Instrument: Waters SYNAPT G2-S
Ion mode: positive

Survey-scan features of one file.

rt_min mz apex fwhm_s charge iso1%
10.46 703.551 2.5e2 21 - -
10.46 411.117 2.4e2 60 - -
10.46 351.213 2.1e2 24 - -
10.46 624.845 1.9e2 59 - -
10.46 252.121 1.6e2 43 - -
10.52 343.130 1.1e3 28 - -
10.52 317.123 6.0e2 31 - -
10.52 189.113 5.2e2 91 - -
10.52 325.197 4.0e2 59 - -
10.52 103.075 3.2e2 21 - -
10.52 207.124 3.0e2 60 - -
10.52 830.739 2.9e2 36 - -
10.52 150.091 2.7e2 52 - -
10.52 168.114 2.7e2 47 - -
10.52 179.118 2.5e2 28 - -
10.52 151.087 2.5e2 135 - -
10.52 161.018 2.4e2 138 - -
10.52 175.083 2.1e2 36 - -
10.52 166.121 1.5e2 52 - -
10.60 429.238 1.5e3 21 - -
10.60 397.327 1.3e3 16 - -
10.60 149.024 7.4e2 16 - -
10.60 201.110 4.5e2 31 - -
10.60 151.123 4.4e2 96 - -
10.60 259.117 4.1e2 13 - -
10.60 242.929 3.0e2 16 - -
10.60 272.155 2.8e2 52 - -
10.60 391.283 2.6e2 39 - -
10.60 172.097 1.7e2 36 - -
10.65 311.126 2.1e3 20 - -
10.65 165.113 7.2e2 108 - -
10.65 174.937 2.5e2 28 - -
10.65 136.049 2.0e2 31 - -
10.65 375.217 1.9e2 24 - -
10.65 166.135 1.7e2 31 - -
10.73 553.379 1.2e3 16 - -
10.73 261.145 3.8e2 75 - -
10.73 325.274 3.3e2 28 - -
10.73 259.150 3.2e2 28 - -
10.73 831.726 2.9e2 94 - -
